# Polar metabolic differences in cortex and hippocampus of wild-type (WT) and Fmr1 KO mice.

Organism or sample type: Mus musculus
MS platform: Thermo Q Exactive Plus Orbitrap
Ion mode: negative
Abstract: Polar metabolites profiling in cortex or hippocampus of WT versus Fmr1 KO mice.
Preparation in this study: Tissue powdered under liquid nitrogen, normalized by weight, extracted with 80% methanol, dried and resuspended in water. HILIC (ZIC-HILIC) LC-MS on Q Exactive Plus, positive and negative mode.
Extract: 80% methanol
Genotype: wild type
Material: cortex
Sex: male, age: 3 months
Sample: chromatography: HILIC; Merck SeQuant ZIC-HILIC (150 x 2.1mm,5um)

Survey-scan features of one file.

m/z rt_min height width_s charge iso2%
103.058 8.82 4.9e5 25 - -
93.033 8.84 1.3e6 7 - -
96.968 8.84 1.2e6 16 - -
182.058 8.84 1.1e6 25 - -
174.114 8.84 8.0e5 17 - -
129.038 8.84 7.4e5 24 - -
196.022 8.84 3.1e5 27 - -
102.055 8.86 1.1e7 23 - -
214.048 8.86 6.6e6 18 1 -
174.033 8.86 2.9e6 14 - -
74.023 8.86 4.5e5 14 - -
71.012 8.86 3.7e5 7 - -
177.047 8.86 3.6e5 25 - -
96.992 8.86 3.4e5 21 - -
147.042 8.86 3.3e5 23 - -
146.045 8.89 7.6e7 23 1 1
128.034 8.89 1.4e7 24 - -
88.039 8.89 1.1e7 6 1 -
78.958 8.89 2.6e6 7 - -
244.059 8.89 4.6e5 24 - -
174.040 8.91 4.3e8 25 1 1
130.050 8.91 3.1e7 25 1 1
114.018 8.91 8.6e6 16 - -
156.029 8.91 5.4e6 24 1 -
168.027 8.91 4.8e5 24 - -
112.039 8.93 3.3e6 16 1 -
104.034 8.93 8.7e5 24 - -
343.076 8.93 3.3e5 14 1 -
88.039 8.96 1.2e7 6 - -
89.023 8.96 6.1e6 11 - -
173.966 8.96 8.5e5 14 - -
74.023 8.96 4.5e5 10 - -
174.057 8.96 3.9e5 16 - -
115.022 8.96 3.9e5 25 - -
174.033 8.98 2.8e6 14 - -
174.033 8.98 2.7e6 10 - -
175.037 8.98 1.7e6 25 - -
78.958 9.00 2.0e6 6 - -
558.065 9.00 1.0e6 21 1 -
174.061 9.00 5.0e5 6 - -
371.071 9.00 3.8e5 16 1 3
300.049 9.03 4.4e5 20 1 -
174.026 9.03 3.7e5 11 - -
171.006 9.05 2.7e6 11 - -
239.115 9.05 2.2e6 18 1 1
133.032 9.05 1.4e6 11 - -
160.060 9.05 5.1e5 23 - -
174.115 9.07 5.4e5 7 - -
247.039 9.07 5.1e5 20 1 -
426.023 9.10 1.2e7 23 - -
88.039 9.10 9.1e6 10 - -
132.029 9.12 3.3e7 21 1 1
229.012 9.13 1.8e6 20 - -
427.026 9.13 1.4e6 22 - -
171.006 9.15 3.0e6 10 1 3
106.040 9.15 4.4e5 7 - -
495.043 9.15 3.8e5 12 1 -
224.023 9.15 3.7e5 17 1 -
154.011 9.17 3.4e5 17 - -
428.027 9.17 1.1e6 19 - -
487.101 9.17 7.7e5 17 - -
606.075 9.19 1.1e7 19 1 5
273.038 9.19 8.0e6 17 1 -
341.004 9.19 3.5e5 11 1 4
324.032 9.22 7.5e5 20 1 2
647.065 9.22 3.7e5 15 - -
613.140 9.22 9.5e5 23 - -
274.105 9.22 3.9e5 20 1 -
78.958 9.24 2.0e6 9 - -
597.075 9.24 7.8e5 13 - -
323.029 9.24 7.4e6 20 - -
443.036 9.26 1.2e6 13 1 3
302.534 9.26 4.1e5 21 - -
246.968 9.27 3.8e5 18 - -
168.990 9.29 3.2e6 25 - -
96.968 9.29 3.1e6 13 - -
94.979 9.29 2.2e6 82 - -
493.027 9.29 2.0e6 14 1 3
344.039 9.29 3.6e5 20 1 -
101.023 9.29 3.2e5 20 - -
89.023 9.31 4.8e6 10 - -
124.006 9.31 2.6e6 6 - -
73.028 9.31 7.2e5 16 1 -
78.958 9.34 3.1e6 6 - -
338.989 9.34 1.6e6 19 - -
117.018 9.36 6.3e6 19 1 1
147.029 9.38 6.8e6 20 1 -
129.018 9.38 2.1e6 20 1 -
106.040 9.41 3.2e5 7 - -
101.023 9.43 3.9e5 6 - -
78.958 9.46 1.2e7 9 - -
361.018 9.46 4.3e5 12 1 3
191.019 9.48 7.7e5 27 - -
96.968 9.51 1.1e7 7 - -
93.033 9.51 1.2e6 19 - -
76.969 9.51 7.9e5 26 - -
275.125 9.51 3.9e5 16 1 -
253.050 9.51 3.5e5 22 - -
347.040 9.51 5.0e6 20 1 2
399.010 9.51 4.5e5 10 1 3
281.031 9.53 3.9e5 15 1 -
145.013 9.53 3.1e5 20 - -
140.011 9.55 1.3e7 19 1 1
89.023 9.55 5.5e6 12 - -
112.050 9.55 8.0e5 60 - -
445.017 9.60 7.6e5 12 1 -
240.018 9.60 3.1e5 13 1 -
229.012 9.61 2.4e6 19 1 2
78.958 9.63 2.8e7 7 - -
239.034 9.63 4.6e5 16 - -
219.978 9.63 3.7e5 14 - -
237.989 9.65 1.9e6 13 1 2
174.946 9.65 6.1e5 12 - -
326.989 9.65 4.6e5 14 1 4
98.973 9.65 3.3e5 9 - -
96.968 9.67 4.7e7 12 - -
93.033 9.67 1.3e6 9 - -
322.045 9.70 1.0e6 20 - -
102.055 9.70 8.9e5 10 - -
128.034 9.70 5.0e5 10 - -
130.086 9.70 3.2e5 56 - -
292.924 9.72 1.5e6 20 - -
78.958 9.75 3.3e7 6 - -
194.946 9.75 1.9e7 17 1 2
176.935 9.75 1.9e7 17 - -
158.924 9.77 2.0e6 19 - -
102.055 9.77 7.3e5 6 - -
216.928 9.77 5.1e5 26 - -
78.958 9.79 2.9e7 6 - -
414.846 9.79 4.4e6 13 1 2
316.869 9.79 3.2e5 13 - -
512.823 9.80 1.4e6 14 - -
96.968 9.82 4.2e7 9 - -
71.012 9.84 3.7e5 7 - -
314.906 9.85 3.5e5 23 - -
221.060 9.85 3.1e5 16 1 8
102.055 9.89 7.8e5 6 - -
106.040 9.89 4.4e5 6 - -
133.013 9.91 4.0e7 20 1 1
78.958 9.91 1.7e7 9 - -
333.059 9.91 3.6e5 25 - -
275.022 9.92 7.6e5 12 1 3
115.002 9.94 5.6e6 20 1 1
445.053 9.94 2.8e6 17 1 3
266.968 9.96 5.9e5 14 - -
238.977 9.96 4.3e5 13 1 -
505.989 9.99 4.3e6 22 1 -
102.055 9.99 8.8e5 10 - -
334.880 10.01 9.7e5 25 1 5
289.033 10.01 6.6e5 14 - -
87.007 10.01 3.8e5 6 - -
71.012 10.01 3.5e5 9 - -
319.044 10.01 5.4e5 14 - -
527.957 10.03 4.0e5 20 1 14
560.141 10.04 2.0e6 12 1 4
325.184 10.04 3.5e5 20 - -
311.169 10.04 3.4e5 20 - -
402.995 10.06 3.7e6 17 1 3
254.913 10.06 1.7e6 12 - -
236.902 10.06 1.7e6 12 - -
106.040 10.06 7.5e5 6 - -
321.063 10.06 1.2e6 10 1 3
535.038 10.06 7.0e5 13 1 6
320.067 10.06 3.2e5 11 - -
565.048 10.08 2.1e7 15 - -
161.045 10.08 1.3e6 17 1 -
277.033 10.08 8.7e5 13 1 -
179.055 10.11 1.4e7 17 1 1
174.946 10.11 1.2e6 14 - -
566.051 10.11 3.5e6 15 1 5
473.082 10.13 8.5e5 15 1 6
272.000 10.13 3.3e5 13 - -
395.064 10.15 9.3e5 13 1 4
146.045 10.18 5.3e5 30 1 -
401.060 10.18 4.3e6 17 1 3
303.083 10.20 2.2e7 26 1 2
285.073 10.20 1.2e7 26 1 2
135.029 10.20 6.5e6 23 1 1
184.985 10.20 3.9e6 29 1 2
207.014 10.20 8.8e5 26 1 -
443.017 10.21 7.5e5 26 - -
93.033 10.22 1.2e6 57 - -
128.034 10.22 1.1e6 30 1 -
180.521 10.27 3.4e5 19 - -
362.051 10.28 1.0e7 20 1 -
76.969 10.30 7.2e5 10 - -
102.055 10.32 9.2e5 7 - -
89.023 10.34 5.1e6 14 - -
157.122 10.34 9.3e5 12 - -
607.175 10.37 4.4e5 19 1 -
535.085 10.37 3.9e5 24 - -
489.077 10.39 3.1e6 21 1 5
241.059 10.39 4.1e5 20 - -
76.969 10.44 6.9e5 39 - -
563.114 10.45 1.4e6 22 1 -
275.089 10.46 5.9e5 19 - -
125.023 10.46 3.1e5 20 - -
205.035 10.49 1.7e6 22 1 2
106.040 10.49 6.7e5 6 - -
241.012 10.52 3.2e5 16 - -
259.022 10.54 4.1e6 37 - -
289.068 10.61 7.3e5 15 1 3
271.057 10.61 5.5e5 15 - -
102.055 10.63 8.3e5 47 - -
353.005 10.71 2.3e6 19 1 3
78.958 10.80 2.0e6 18 - -
244.952 10.80 3.4e5 17 - -
611.145 10.83 5.7e6 19 1 10
166.974 10.83 1.0e6 19 - -
236.023 10.83 6.3e5 14 1 -
133.013 10.83 4.6e5 6 - -
305.069 10.83 1.1e6 19 - -
633.128 10.83 3.2e5 19 - -
112.050 10.85 4.2e5 6 - -
588.076 10.90 3.1e5 18 1 -
261.073 10.91 5.4e5 19 1 -
275.018 10.93 4.5e5 19 - -
106.040 11.00 7.4e5 6 - -
112.050 11.00 4.4e5 7 1 -
107.035 11.00 3.2e5 6 - -
96.959 11.02 1.1e6 9 - -
264.952 11.02 3.5e5 25 1 -
87.007 11.02 3.3e5 13 - -
294.993 11.05 4.1e5 26 1 5
442.017 11.07 4.8e6 19 1 3
89.023 11.07 4.0e6 18 - -
129.018 11.10 5.5e5 6 - -
336.016 11.10 4.4e5 20 1 -
87.007 11.12 4.5e5 6 - -
174.040 11.15 1.3e7 6 - -
175.024 11.15 3.2e6 6 - -
124.006 11.15 2.3e6 6 - -
96.959 11.15 1.4e6 7 - -
146.045 11.15 1.1e6 6 - -
78.958 11.15 1.1e6 15 - -
130.050 11.15 8.2e5 6 - -
132.029 11.15 4.3e5 6 - -
145.061 11.15 4.3e5 6 - -
115.002 11.15 3.6e5 6 - -
346.056 11.15 6.3e5 3 1 -
76.969 11.17 6.8e5 6 - -
129.018 11.17 6.4e5 15 - -
191.019 11.19 3.4e7 26 1 1
111.008 11.19 4.3e6 25 - -
94.979 11.19 2.0e6 38 - -
85.028 11.19 3.3e5 10 - -
96.959 11.22 1.5e6 7 - -
173.008 11.22 8.7e5 25 - -
102.055 11.24 6.7e5 95 - -
138.970 11.27 3.7e5 22 - -
89.023 11.34 3.5e6 13 - -
205.035 11.34 9.4e5 17 1 -
230.529 11.34 8.5e5 20 2 -
604.071 11.37 8.0e5 17 1 -
462.067 11.39 1.3e6 18 1 3
76.969 11.39 7.1e5 42 - -
96.968 11.44 8.6e5 22 - -
78.958 11.44 7.0e5 10 - -
422.088 11.66 4.7e5 16 1 2
168.990 11.68 3.3e5 19 - -
338.989 11.68 4.3e6 19 1 2
360.971 11.73 4.3e5 22 1 -
106.040 11.75 9.8e5 12 - -
112.050 11.78 4.3e5 19 - -
320.978 11.80 4.9e5 17 1 3
96.968 11.90 6.9e5 6 - -
106.040 11.92 1.7e6 6 1 -
107.035 11.92 7.1e5 6 - -
132.056 11.92 4.4e5 6 - -
145.051 11.92 3.3e5 6 - -
89.023 11.95 3.1e6 25 - -
521.984 11.99 1.1e6 20 1 -
111.008 11.99 3.2e5 6 - -
579.028 12.02 4.1e5 17 1 -
129.018 12.04 6.4e5 19 1 -
237.007 12.04 4.4e5 16 1 -
85.028 12.04 3.7e5 13 - -
89.023 12.24 3.0e6 15 - -
78.958 12.26 5.0e5 7 - -
106.040 12.29 9.0e5 12 - -
112.050 12.31 3.4e5 7 - -
106.040 12.46 1.1e6 7 - -
96.968 12.48 5.3e5 23 - -
78.958 12.50 4.2e5 10 - -
112.050 12.60 4.2e5 17 1 -
106.040 12.63 3.0e6 7 1 -
107.035 12.63 1.3e6 13 - -
109.040 12.63 7.6e5 9 1 -
132.056 12.63 6.7e5 10 1 -
145.051 12.63 6.0e5 9 - -
83.024 12.63 5.6e5 6 - -
148.051 12.63 5.1e5 9 - -
122.035 12.63 4.5e5 9 - -
131.035 12.63 4.4e5 10 - -
91.029 12.63 3.8e5 10 - -
121.051 12.63 3.7e5 10 - -
163.062 12.63 3.6e5 9 - -
134.035 12.63 3.4e5 9 - -
136.051 12.63 3.4e5 9 - -
118.040 12.63 3.1e5 10 - -
302.052 12.63 1.5e6 16 - -
240.051 12.63 4.2e5 16 1 1
145.097 12.65 2.1e6 25 1 -
320.062 12.65 2.0e6 16 1 2
106.040 12.70 1.2e6 6 - -
89.023 12.77 2.5e6 12 - -
94.979 12.77 2.1e6 92 - -
112.050 12.80 3.4e5 10 - -
106.040 12.82 8.8e5 15 - -
94.979 12.87 2.1e6 10 - -
78.958 12.89 4.0e5 6 - -
106.040 13.09 1.3e6 6 1 -
107.035 13.09 5.7e5 10 - -
109.039 13.09 3.5e5 10 - -
76.969 13.16 8.2e5 87 - -
173.104 13.23 3.1e6 25 1 -
195.086 13.26 3.1e5 25 1 -
131.081 13.28 9.3e5 25 1 -
106.040 13.28 7.3e5 12 - -
94.979 13.33 2.2e6 15 - -
89.023 13.60 2.3e6 6 - -
106.040 13.60 9.4e5 10 - -
166.053 13.62 3.3e5 215 - -
89.023 13.64 2.5e6 22 - -
102.055 13.64 5.6e5 61 - -
106.040 13.72 7.8e5 9 - -
89.023 13.99 2.6e6 20 - -
102.055 13.99 5.1e5 34 - -
112.936 14.03 4.3e5 20 - -
106.040 14.13 1.1e6 12 1 -
107.035 14.13 4.6e5 9 - -
166.053 14.13 3.4e5 34 - -
89.023 14.25 2.4e6 6 - -
94.979 14.33 2.1e6 18 - -
89.023 14.40 2.7e6 18 - -
102.055 14.40 5.4e5 22 - -
76.969 14.45 7.5e5 114 - -
89.023 14.62 2.4e6 20 - -
106.040 14.62 1.1e6 18 - -
166.053 14.69 3.6e5 37 - -
94.979 14.74 2.1e6 19 - -
106.040 14.91 9.6e5 4 - -
89.023 14.98 2.1e6 16 - -
94.979 14.98 2.0e6 9 - -
102.055 15.18 6.2e5 38 - -
112.050 15.18 3.5e5 9 - -
106.040 15.25 2.0e6 9 1 -
107.035 15.25 7.3e5 9 - -
109.040 15.25 4.7e5 9 - -
83.024 15.25 3.2e5 9 - -
145.051 15.25 3.2e5 9 - -
166.053 15.28 3.7e5 41 - -
89.023 15.30 2.4e6 15 - -
112.050 15.42 3.6e5 9 - -
94.979 15.50 2.1e6 16 - -
166.053 15.59 3.5e5 34 - -
89.023 15.64 2.7e6 19 - -
102.055 15.64 8.5e5 6 1 -
112.050 15.67 5.0e5 12 - -
89.023 15.86 2.0e6 6 - -
102.055 15.86 4.5e5 13 - -
106.040 15.96 1.0e6 19 - -
89.023 16.01 2.0e6 18 - -
102.055 16.06 4.6e5 13 - -
166.053 16.10 3.6e5 4 - -
89.023 16.32 1.8e6 6 - -
